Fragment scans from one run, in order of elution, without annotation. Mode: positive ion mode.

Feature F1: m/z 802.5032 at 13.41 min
peak_mz = 134.090,171.063,199.089,218.178,232.089,233.188,301.162,315.184,375.201,434.261,463.258,507.274,669.419,670.425,713.444,729.383,781.527,782.511,798.543,799.550,799.918,802.504
rel_int = 2,2,2,3,2,2,2,2,4,2,3,3,3,2,2,4,2,2,14,4,2,100

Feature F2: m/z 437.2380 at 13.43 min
peak_mz = 90.973,155.094,158.967,170.092,232.985,331.173,434.435,434.762,435.210,435.256,437.242
rel_int = 10,5,7,6,5,5,7,18,4,12,100

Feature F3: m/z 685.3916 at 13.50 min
peak_mz = 87.034,163.002,190.898,258.096,277.225,294.934,368.142,405.236,416.124,418.210,452.720,457.332,488.345,538.796,544.344,608.395,625.394,630.117,633.189,642.509,683.405,685.399
rel_int = 2,3,3,3,3,2,3,3,3,2,3,3,3,3,3,2,9,2,5,2,15,100

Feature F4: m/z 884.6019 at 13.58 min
peak_mz = 87.044,89.056,133.083,219.123,221.124,233.189,277.215,480.242,523.274,537.346,551.302,587.852,637.891,707.437,713.453,713.556,714.449,715.443,716.458,757.449,817.459,884.603
rel_int = 7,31,22,7,7,25,11,6,9,6,6,5,6,5,78,6,25,11,9,7,6,100

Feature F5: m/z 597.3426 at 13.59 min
peak_mz = 133.078,165.073,171.050,196.976,265.161,294.938,305.156,309.065,310.311,311.287,319.147,321.242,329.200,345.147,402.907,430.933,449.301,500.792,580.370,595.336,595.426,597.345
rel_int = 1,2,2,2,2,3,2,3,2,1,1,2,1,2,1,2,1,2,1,14,1,100

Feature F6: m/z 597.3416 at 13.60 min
peak_mz = 141.052,172.029,184.897,258.893,273.088,277.088,294.938,311.321,312.325,368.956,373.960,389.861,432.833,450.248,479.774,493.177,493.298,493.362,495.324,530.884,595.345,597.345
rel_int = 2,2,2,2,2,3,1,1,1,2,2,1,1,1,1,2,3,2,2,1,12,100

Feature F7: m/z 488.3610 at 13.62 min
peak_mz = 89.056,121.064,133.083,147.083,149.094,165.090,177.112,209.115,233.190,271.154,277.218,278.219,359.208,360.213,471.336,472.339,488.362
rel_int = 20,13,15,4,5,16,9,6,23,4,26,4,29,6,100,16,92

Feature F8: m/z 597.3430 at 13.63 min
peak_mz = 82.943,212.922,226.951,250.973,267.160,277.077,279.936,437.212,478.277,492.285,493.308,522.803,538.335,538.375,543.786,565.327,584.363,594.813,595.345,595.416,595.586,597.344
rel_int = 2,2,2,1,2,2,2,2,2,1,2,2,2,3,2,2,2,2,21,2,2,100

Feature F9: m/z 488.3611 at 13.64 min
peak_mz = 89.057,121.063,133.084,147.083,165.090,177.111,209.116,233.192,277.217,359.209,471.336,472.338,488.362
rel_int = 16,21,16,5,16,8,5,16,16,35,99,15,100

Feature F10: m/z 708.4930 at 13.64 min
peak_mz = 87.040,89.056,121.062,122.068,133.083,147.079,165.088,177.112,193.120,211.133,221.135,233.191,234.191,277.218,278.219,287.150,321.242,579.343,691.465,692.471,706.481,708.494
rel_int = 3,15,7,2,17,4,3,7,2,3,2,21,3,16,3,2,2,2,16,5,2,100

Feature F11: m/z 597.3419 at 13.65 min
peak_mz = 90.973,158.959,171.063,216.924,258.888,259.890,266.009,266.947,273.129,275.917,280.839,287.820,362.228,365.106,443.845,460.324,483.222,500.858,538.338,545.333,595.350,597.348
rel_int = 2,2,2,3,2,2,1,2,1,2,1,1,1,2,1,1,1,2,2,2,12,100

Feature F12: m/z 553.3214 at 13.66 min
peak_mz = 87.038,148.938,174.017,185.046,196.053,215.090,251.186,304.192,310.923,337.892,345.150,385.035,430.920,494.289,545.351,550.620,551.225,551.271,551.326,551.625,551.724,553.319
rel_int = 4,3,3,4,4,3,3,5,4,5,3,4,3,3,4,5,4,4,20,6,4,100

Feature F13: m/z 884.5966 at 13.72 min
peak_mz = 89.057,93.065,133.085,164.106,168.092,216.930,233.193,234.191,271.153,277.167,277.218,311.292,393.209,582.381,713.444,714.449,715.457,757.471,758.472,801.497,868.548,884.598
rel_int = 23,5,19,6,5,6,13,9,5,6,23,8,9,5,48,21,11,9,5,5,8,100

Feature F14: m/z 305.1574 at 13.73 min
peak_mz = 80.941,129.984,190.012,196.100,303.136,305.158
rel_int = 5,4,4,8,17,100

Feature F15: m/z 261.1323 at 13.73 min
peak_mz = 90.972,261.129
rel_int = 11,100

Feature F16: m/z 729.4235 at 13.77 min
peak_mz = 150.067,226.958,283.262,284.271,285.272,290.994,330.162,389.175,471.323,625.404,660.944,669.416,671.342,725.371,725.420,726.025,726.570,727.306,727.390,727.427,727.611,729.425
rel_int = 3,3,18,3,3,4,4,3,3,3,3,12,4,3,3,3,6,5,6,14,5,100

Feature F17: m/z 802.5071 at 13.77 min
peak_mz = 89.060,165.091,169.090,185.085,199.093,206.893,232.091,233.191,242.853,243.121,245.100,287.140,375.204,421.225,463.259,479.248,507.268,567.297,669.418,798.545,799.552,802.507
rel_int = 2,2,2,2,2,2,3,4,2,2,2,2,3,2,3,3,2,3,7,10,3,100

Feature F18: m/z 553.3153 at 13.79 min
peak_mz = 82.941,170.944,178.972,184.884,216.921,239.129,296.332,367.746,372.998,386.878,432.284,435.238,447.979,482.221,493.322,506.941,522.314,522.820,550.619,551.320,551.654,553.319
rel_int = 3,3,4,4,3,4,4,4,3,4,4,4,3,3,5,3,3,4,9,36,7,100

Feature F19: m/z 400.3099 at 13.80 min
peak_mz = 89.056,90.975,119.055,121.061,122.054,122.067,133.084,134.992,149.060,163.015,165.089,177.108,184.887,209.123,233.192,271.157,272.160,277.231,363.208,383.280,384.283,385.274
rel_int = 25,9,12,41,6,7,22,6,12,8,26,8,8,9,19,100,36,8,6,99,13,11

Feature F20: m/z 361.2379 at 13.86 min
peak_mz = 190.939,194.019,226.956,299.191,361.238
rel_int = 3,5,11,3,100

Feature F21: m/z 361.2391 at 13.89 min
peak_mz = 90.974,132.983,158.959,162.994,226.951,258.889,294.949,359.225,361.240
rel_int = 10,2,7,2,7,2,2,2,100

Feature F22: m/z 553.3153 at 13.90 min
peak_mz = 136.087,212.096,215.088,278.886,311.060,317.121,342.905,384.932,386.992,420.885,449.275,456.279,493.012,493.305,522.313,538.303,544.873,550.625,551.324,551.548,551.638,553.319
rel_int = 5,3,3,3,3,5,3,3,3,4,3,3,3,4,8,4,4,8,31,3,5,100

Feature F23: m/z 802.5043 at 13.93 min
peak_mz = 90.983,121.064,147.076,171.065,199.097,215.089,233.195,271.150,276.132,331.177,347.165,375.203,391.209,435.233,551.287,567.300,670.437,729.421,798.552,799.496,799.574,802.507
rel_int = 2,2,3,3,2,4,3,3,2,3,2,4,3,3,3,3,2,3,8,2,4,100

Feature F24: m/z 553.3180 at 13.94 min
peak_mz = 80.939,129.987,158.958,189.077,190.041,190.898,204.034,216.919,217.078,255.932,288.942,302.970,450.252,522.313,550.332,550.622,550.716,551.325,551.409,551.587,551.638,553.320
rel_int = 3,3,2,3,3,4,4,5,4,5,4,2,3,3,3,7,3,23,4,3,5,100

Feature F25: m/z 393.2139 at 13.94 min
peak_mz = 158.964,165.084,226.907,226.956,271.159,271.988,272.165,315.183,332.859,361.242,362.923,373.213,377.338,383.280,391.157,391.204,393.212
rel_int = 4,1,2,3,2,2,2,2,2,2,2,2,3,14,2,5,100

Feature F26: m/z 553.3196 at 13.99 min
peak_mz = 80.943,147.078,216.934,267.005,288.151,317.215,320.193,360.676,373.946,483.179,493.311,522.318,522.803,523.321,535.293,540.510,550.395,550.632,551.316,551.370,551.646,553.320
rel_int = 5,4,4,3,3,2,6,4,2,3,3,3,11,3,3,2,3,14,24,8,5,100

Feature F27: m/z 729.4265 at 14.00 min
peak_mz = 117.092,175.129,226.951,277.048,277.221,283.266,395.907,420.235,456.273,463.273,511.251,537.936,562.988,605.848,651.417,659.175,663.769,669.422,671.432,727.441,727.588,729.422
rel_int = 2,2,2,2,2,2,2,2,2,2,2,2,2,2,2,2,2,5,3,9,3,100

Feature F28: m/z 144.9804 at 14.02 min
peak_mz = 121.964,123.960,131.958,144.981
rel_int = 100,9,19,41

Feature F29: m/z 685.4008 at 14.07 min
peak_mz = 99.076,180.948,233.882,235.028,283.265,284.919,315.886,349.931,429.888,465.174,484.288,516.965,525.283,559.518,569.768,575.414,625.401,626.400,683.042,683.402,683.477,685.396
rel_int = 1,2,2,2,2,2,1,1,1,2,1,2,1,1,1,2,9,1,1,14,2,100

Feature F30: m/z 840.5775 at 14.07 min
peak_mz = 87.042,89.056,121.062,133.083,135.066,165.087,177.105,211.132,226.954,233.191,277.219,419.224,507.281,581.370,669.421,670.422,713.443,773.465,823.545,824.543,838.567,840.568
rel_int = 9,12,12,35,8,10,13,9,8,40,17,9,16,8,42,17,17,8,18,10,10,100

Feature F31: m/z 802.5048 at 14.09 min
peak_mz = 89.057,121.077,199.094,205.997,215.089,226.949,232.098,287.148,311.297,331.172,359.205,375.200,551.314,567.300,669.427,670.424,729.406,745.340,796.242,798.553,799.538,802.505
rel_int = 2,2,6,2,3,2,2,3,2,4,3,6,4,4,6,4,6,2,2,9,4,100

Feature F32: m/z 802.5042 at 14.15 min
peak_mz = 199.096,216.105,226.951,227.133,243.138,277.220,287.149,347.169,391.197,523.287,551.305,553.306,567.300,669.417,670.422,729.406,743.422,791.067,798.552,799.534,799.589,802.505
rel_int = 4,4,3,3,3,4,3,2,3,3,3,3,3,4,2,4,2,2,9,3,2,100

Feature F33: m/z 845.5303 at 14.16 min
peak_mz = 89.056,90.063,133.085,134.085,177.110,233.191,243.120,271.156,278.217,311.296,435.223,597.594,713.444,714.446,758.470,824.549,827.161,841.570,841.688,842.578,843.573,845.530
rel_int = 3,3,4,3,3,6,3,3,3,2,2,2,6,2,2,2,2,13,2,16,4,100

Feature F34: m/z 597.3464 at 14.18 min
peak_mz = 89.054,129.981,158.963,216.922,218.918,226.954,257.931,260.085,265.962,277.218,298.971,331.186,373.157,430.913,449.292,478.288,515.355,567.352,577.114,593.373,595.353,597.343
rel_int = 1,1,1,2,1,5,3,1,2,1,2,1,2,1,1,2,2,2,1,1,14,100

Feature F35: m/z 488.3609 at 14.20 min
peak_mz = 89.056,121.063,133.084,147.079,149.095,165.091,177.113,209.116,233.191,277.218,278.223,359.209,360.212,471.336,472.338,488.362
rel_int = 26,18,25,4,4,20,7,7,31,32,5,35,7,91,21,100

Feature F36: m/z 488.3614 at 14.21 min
peak_mz = 89.057,121.062,133.084,165.090,177.113,209.119,233.190,277.218,278.224,359.209,360.215,471.333,472.340,488.362
rel_int = 22,14,20,15,12,8,18,26,4,30,5,100,18,97

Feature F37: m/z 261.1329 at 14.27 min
peak_mz = 260.120,261.131,261.195
rel_int = 7,100,3

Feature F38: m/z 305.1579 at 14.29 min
peak_mz = 138.909,212.239,237.001,237.040,303.144,305.158
rel_int = 3,4,4,3,13,100

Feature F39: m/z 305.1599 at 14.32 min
peak_mz = 80.943,90.970,303.141,305.158
rel_int = 4,3,11,100

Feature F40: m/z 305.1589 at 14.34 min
peak_mz = 138.900,303.142,305.158
rel_int = 11,23,100

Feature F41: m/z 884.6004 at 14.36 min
peak_mz = 88.932,89.056,117.063,121.063,134.086,147.078,165.091,175.089,192.122,233.189,261.179,271.150,277.211,450.285,463.281,655.255,713.446,714.475,757.482,867.618,880.598,884.600
rel_int = 10,15,8,21,8,8,12,12,8,8,7,11,17,8,8,8,30,19,15,12,8,100

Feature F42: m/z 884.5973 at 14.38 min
peak_mz = 89.057,91.053,131.064,133.084,165.089,175.099,218.082,218.914,233.190,260.202,277.217,298.976,477.663,555.784,567.312,649.925,713.453,714.451,757.467,825.231,868.564,884.598
rel_int = 14,7,7,12,6,5,5,5,16,5,14,5,7,6,10,5,15,15,8,6,7,100

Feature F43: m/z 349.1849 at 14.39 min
peak_mz = 80.942,142.931,218.928,284.822,334.289,347.126,347.182,349.187
rel_int = 4,3,5,3,3,3,14,100

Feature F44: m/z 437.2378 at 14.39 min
peak_mz = 140.972,162.992,164.003,367.114,393.331,421.347,434.259,434.759,435.221,435.267,437.235
rel_int = 6,6,4,3,3,4,10,24,17,8,100

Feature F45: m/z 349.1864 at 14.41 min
peak_mz = 90.970,187.066,216.006,216.920,226.951,275.112,347.185,349.188
rel_int = 9,4,3,6,5,4,6,100

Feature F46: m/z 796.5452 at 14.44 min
peak_mz = 87.040,89.056,90.972,121.062,133.085,145.063,147.079,149.093,165.093,177.110,215.087,226.948,233.192,277.218,311.295,567.303,625.388,669.427,670.416,779.518,794.572,796.547
rel_int = 7,8,3,3,14,3,3,4,4,5,2,4,18,7,3,3,5,9,3,11,4,100

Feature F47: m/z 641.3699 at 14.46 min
peak_mz = 90.973,134.065,162.998,165.086,188.064,215.145,216.926,237.976,258.921,298.964,302.887,369.876,371.267,373.148,422.931,508.784,558.425,582.289,582.399,632.928,639.370,641.371
rel_int = 1,1,3,1,1,2,1,1,1,2,1,1,1,1,1,1,1,1,1,1,4,100

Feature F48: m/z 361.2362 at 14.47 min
peak_mz = 89.055,90.974,158.964,226.951,294.940,301.069,315.098,359.234,361.240
rel_int = 3,23,13,14,4,3,2,4,100

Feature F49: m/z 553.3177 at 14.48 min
peak_mz = 90.972,158.936,158.963,170.058,216.917,223.915,226.949,233.196,288.937,289.993,341.773,353.926,354.072,433.254,450.227,543.401,550.324,550.562,550.634,551.324,551.629,553.318
rel_int = 3,3,7,2,2,3,6,3,2,3,4,4,2,3,5,2,6,4,15,27,3,100

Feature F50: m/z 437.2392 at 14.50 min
peak_mz = 96.919,98.913,125.048,230.987,252.860,298.977,300.898,304.149,310.920,320.865,363.163,388.855,434.251,434.313,434.756,435.219,435.272,437.242
rel_int = 9,4,5,8,3,11,3,4,3,6,4,3,10,3,12,8,5,100

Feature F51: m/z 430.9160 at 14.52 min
peak_mz = 89.057,90.974,129.986,133.086,134.086,158.963,184.879,198.863,219.085,226.949,227.089,361.251,362.927,363.127,363.178,371.226,415.253,416.248,423.271,428.232,428.734,429.201
rel_int = 18,40,15,13,10,28,7,6,8,100,6,5,8,7,6,9,31,6,13,28,7,6

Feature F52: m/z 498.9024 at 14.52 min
peak_mz = 158.966,199.127,226.953,254.142,271.152,282.185,296.188,362.932,415.450,431.781,433.242,451.207,487.337,487.827,488.277,489.308,489.812,490.310,490.803,495.321,496.324,496.772
rel_int = 17,12,100,7,8,8,11,24,9,8,12,8,9,12,9,13,15,14,8,19,53,8

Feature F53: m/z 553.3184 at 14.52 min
peak_mz = 82.942,99.111,124.076,133.085,141.053,177.108,216.928,226.958,254.144,284.904,351.974,373.926,384.208,485.266,500.803,516.286,516.787,550.636,551.324,551.639,551.699,553.320
rel_int = 4,4,5,8,4,4,6,4,4,4,5,5,5,6,4,4,4,13,29,6,5,100

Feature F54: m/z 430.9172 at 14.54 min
peak_mz = 90.972,119.082,133.090,158.962,160.040,162.999,175.919,184.888,214.116,226.951,228.957,261.125,277.211,294.934,362.924,365.218,367.198,395.221,415.257,428.239,428.738,429.169
rel_int = 29,7,6,32,6,6,6,14,6,100,6,9,6,9,11,6,10,14,39,27,19,9

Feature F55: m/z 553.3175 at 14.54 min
peak_mz = 80.944,89.059,158.964,164.109,177.111,195.969,210.121,217.120,262.909,276.154,296.261,298.356,302.919,351.219,416.972,543.968,546.843,549.170,550.645,551.320,551.644,553.318
rel_int = 3,3,4,3,2,3,3,3,2,4,2,3,2,3,2,3,5,3,6,34,8,100

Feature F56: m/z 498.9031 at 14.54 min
peak_mz = 89.054,121.062,133.085,158.963,177.112,226.950,228.951,233.190,326.213,362.923,388.849,431.267,432.272,433.254,487.927,489.300,493.312,495.267,495.318,496.327,497.234,497.326
rel_int = 15,14,12,42,12,100,11,11,13,22,10,13,13,21,15,13,19,15,33,69,17,10

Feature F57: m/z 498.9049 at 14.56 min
peak_mz = 90.973,133.086,158.963,183.100,226.953,252.879,292.167,304.197,362.926,363.086,433.248,433.750,487.330,487.838,489.306,489.383,489.804,495.322,495.843,496.324,497.239,497.327
rel_int = 22,22,22,17,100,25,22,17,30,16,18,19,26,20,44,17,31,28,25,74,28,25

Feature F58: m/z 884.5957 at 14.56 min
peak_mz = 79.054,87.041,89.057,131.084,133.085,175.098,177.110,209.113,219.128,226.952,233.190,234.194,277.055,277.215,311.299,345.081,476.732,551.314,571.637,867.568,868.596,884.600
rel_int = 5,4,9,4,15,5,9,5,4,9,27,4,4,21,6,4,5,4,4,10,5,100

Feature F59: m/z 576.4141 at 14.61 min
peak_mz = 89.056,121.062,133.084,147.078,159.124,163.110,165.091,177.112,233.188,253.144,259.200,277.218,278.218,447.263,515.362,559.390,560.395,561.397,576.415
rel_int = 7,6,10,2,1,2,4,6,9,1,1,15,2,4,1,31,8,2,100

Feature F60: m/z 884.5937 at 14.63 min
peak_mz = 87.039,89.055,90.060,118.075,119.051,121.064,133.088,148.084,149.130,150.061,226.957,233.191,277.217,278.120,280.899,296.859,491.141,540.889,785.715,796.839,867.574,884.601
rel_int = 10,27,6,6,6,12,9,6,6,5,13,35,14,5,10,9,6,8,5,6,10,100

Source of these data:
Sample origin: Citrus sinensis
MS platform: maXis 4G
Material: leaf
Extract: ethanol (100%)
Study: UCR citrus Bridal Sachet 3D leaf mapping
